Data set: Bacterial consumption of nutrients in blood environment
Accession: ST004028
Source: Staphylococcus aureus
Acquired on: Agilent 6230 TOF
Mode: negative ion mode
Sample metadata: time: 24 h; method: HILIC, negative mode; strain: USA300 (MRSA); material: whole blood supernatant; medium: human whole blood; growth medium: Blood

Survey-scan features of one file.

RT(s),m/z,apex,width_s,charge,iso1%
82,207.810,3.8e4,6,-,-
83,226.011,2.8e5,4,-,-
83,268.737,1.7e5,5,-,-
83,266.739,1.7e5,5,-,-
83,329.151,1.2e5,3,-,-
83,287.994,1.1e5,8,-,-
83,207.012,6.3e4,6,-,-
83,264.740,6.3e4,5,-,-
83,92.927,6.2e4,13,-,-
83,85.029,5.5e4,7,-,-
83,270.736,4.7e4,5,-,-
83,375.121,4.4e4,4,-,-
83,212.021,4.1e4,12,-,-
83,275.020,3.8e4,4,-,-
84,479.115,9.8e4,6,-,-
84,138.974,7.2e4,8,-,-
84,222.788,7.0e4,7,-,-
84,178.829,5.9e4,4,-,-
84,238.981,5.3e4,9,-,-
84,224.786,4.8e4,7,-,-
84,424.161,3.4e4,11,-,-
85,214.781,7.8e4,5,-,-
85,216.779,7.8e4,5,-,-
85,218.776,4.1e4,4,-,-
85,212.784,3.7e4,4,-,-
86,170.832,2.7e6,4,1,6
86,168.835,1.7e6,4,-,-
86,174.828,1.0e6,4,-,-
86,232.832,3.0e5,4,1,8
86,176.826,3.0e5,4,-,-
86,230.835,2.3e5,4,-,-
86,330.809,1.6e5,4,-,-
86,173.830,1.5e5,4,-,-
86,328.812,1.3e5,4,-,-
86,332.807,1.2e5,4,-,-
86,236.827,8.3e4,4,-,-
86,292.832,7.5e4,4,-,-
86,294.828,6.9e4,4,-,-
86,296.827,4.8e4,4,-,-
86,334.805,4.7e4,4,-,-
87,355.053,7.8e4,10,1,18
87,341.037,6.8e4,9,-,-
87,390.894,5.5e4,6,-,-
87,298.023,5.0e4,8,1,24
87,396.003,3.6e4,10,-,-
88,132.946,1.7e6,9,-,-
88,96.969,1.2e6,26,-,-
88,134.943,6.4e5,11,-,-
88,210.913,9.9e4,15,-,-
88,211.008,8.2e4,8,-,-
88,277.031,8.1e4,9,-,-
88,154.928,5.7e4,9,-,-
88,94.924,4.3e4,13,-,-
88,310.999,4.2e4,8,-,-
88,328.990,3.6e4,5,-,-
88,322.002,3.5e4,6,-,-
89,112.936,2.7e5,6,-,-
89,132.867,2.2e5,9,-,-
89,210.960,2.0e5,18,-,-
89,202.997,1.5e5,9,1,9
89,165.052,9.5e4,3,-,-
89,201.029,8.4e4,3,-,-
89,384.952,3.7e4,6,-,-
89,151.025,3.5e4,7,-,-
90,263.993,2.3e6,5,1,21
90,166.017,2.0e6,4,1,21
90,254.069,1.6e6,4,1,11
90,352.046,9.4e5,5,1,13
90,334.045,4.5e5,4,-,-
90,346.080,3.9e5,4,1,20
90,422.097,2.7e5,4,-,-
90,124.990,2.2e5,5,-,-
90,278.011,1.4e5,4,-,-
90,180.032,1.2e5,3,-,-
90,358.046,1.1e5,4,-,-
90,192.957,8.7e4,5,-,-
90,362.074,8.0e4,4,-,-
90,175.059,7.3e4,4,-,-
90,1087.021,6.9e4,5,-,-
90,131.070,6.8e4,4,-,-
90,94.980,6.0e4,4,-,-
90,273.035,5.7e4,5,-,-
90,376.057,4.8e4,4,-,-
90,482.935,3.8e4,9,-,-
91,335.047,3.4e5,7,1,25
91,222.967,3.0e5,5,-,-
91,117.054,4.9e4,7,-,-
91,103.003,4.7e4,6,-,-
91,249.977,4.2e4,4,-,-
91,361.971,3.7e4,4,-,-
91,229.045,3.5e4,5,-,-
92,433.024,1.8e5,5,1,17
92,580.909,1.7e5,10,1,9
92,250.971,8.7e4,8,-,-
92,215.031,7.0e4,8,1,22
92,200.980,6.8e4,7,-,-
92,152.995,5.5e4,6,-,-
92,323.012,5.2e4,6,-,-
93,362.974,8.0e5,6,1,8
93,460.950,3.8e5,7,1,8
93,678.886,8.6e4,8,1,10
93,238.918,5.0e4,19,-,-
93,256.919,3.7e4,10,-,-
95,292.922,5.4e6,15,1,1
95,194.945,3.1e6,16,1,0
95,318.883,1.2e5,9,1,6
95,176.935,1.1e5,17,-,-
95,336.889,6.0e4,9,-,-
95,416.860,5.1e4,14,-,-
96,78.958,1.7e5,26,-,-
97,390.899,6.1e5,14,1,1
97,512.822,2.5e5,14,1,7
97,610.798,2.4e5,12,1,6
97,142.974,2.2e5,16,1,3
97,412.881,1.8e5,32,-,-
97,510.858,1.4e5,21,-,-
97,488.876,7.6e4,12,-,-
97,1017.971,4.5e4,13,1,23
98,187.001,2.3e5,6,1,6
98,308.019,5.8e4,12,-,-
98,769.109,4.2e4,9,1,27
99,144.922,7.9e4,12,1,13
100,89.023,2.0e5,8,1,4
100,649.151,6.3e4,11,-,-
101,124.998,1.6e5,6,-,-
101,642.243,5.3e4,7,1,31
101,126.996,5.1e4,7,-,-
102,551.174,3.6e5,10,1,26
102,544.268,4.5e4,7,1,34
102,620.260,4.4e4,7,1,31
102,514.110,4.0e4,11,-,-
102,522.278,3.5e4,7,-,-
102,650.229,3.5e4,8,1,32
103,323.017,1.0e5,14,1,15
103,246.987,8.5e4,5,-,-
103,147.027,7.2e4,7,-,-
103,261.038,5.2e4,9,-,-
103,205.033,5.2e4,14,-,-
103,272.017,4.6e4,8,-,-
103,489.958,4.4e4,9,-,-
103,432.856,4.0e4,9,-,-
103,300.045,3.8e4,8,1,22
103,306.937,3.7e4,16,-,-
104,191.018,6.5e6,13,1,7
104,294.004,6.5e5,9,-,-
104,199.036,5.4e5,6,1,9
104,196.027,4.8e5,8,-,-
104,149.008,2.2e5,8,-,-
104,334.882,8.0e4,9,-,-
104,226.054,7.8e4,5,-,-
104,352.889,7.7e4,8,-,-
104,111.007,7.4e4,12,-,-
104,452.106,6.7e4,12,-,-
104,307.006,6.7e4,16,-,-
104,174.038,6.4e4,7,-,-
104,295.003,5.7e4,10,-,-
104,511.940,5.5e4,11,-,-
104,272.923,4.7e4,9,-,-
104,197.027,4.6e4,8,-,-
104,364.945,4.6e4,12,-,-
104,296.004,4.5e4,11,-,-
104,256.913,4.4e4,8,-,-
104,391.982,3.8e4,10,-,-
104,87.008,3.6e4,15,-,-
104,208.958,3.5e4,23,-,-
104,298.154,3.5e4,15,-,-
105,183.041,2.0e5,7,1,9
105,147.064,1.7e5,7,1,9
105,254.912,9.8e4,9,-,-
105,254.979,8.9e4,18,-,-
105,753.234,6.7e4,9,1,33
105,733.146,5.6e4,9,-,-
105,157.023,5.2e4,4,-,-
105,175.033,4.5e4,7,-,-
105,273.011,4.3e4,11,-,-
106,311.167,4.5e5,15,1,21
106,119.034,1.5e5,9,1,6
106,635.169,7.6e4,9,1,28
106,175.030,4.5e4,8,-,-
106,105.018,4.4e4,7,-,-
107,409.144,1.1e6,21,1,21
107,423.160,9.0e5,21,1,22
107,395.128,4.4e5,19,1,19
107,325.182,3.6e5,15,1,22
107,155.009,1.5e5,13,1,7
107,339.198,1.2e5,15,1,26
107,288.998,5.5e4,18,-,-
108,437.175,3.3e5,21,1,22
108,252.986,2.2e5,14,-,-
108,297.151,1.9e5,15,-,-
108,207.012,5.8e4,22,-,-
108,302.014,4.7e4,12,-,-
108,304.992,4.6e4,11,-,-
108,217.018,3.5e4,10,-,-
108,475.215,3.4e4,14,-,-
109,275.017,6.1e4,13,-,-
109,503.202,3.7e4,14,-,-
110,489.201,3.9e4,11,-,-
110,187.021,3.7e4,6,-,-
111,352.046,2.4e5,12,1,12
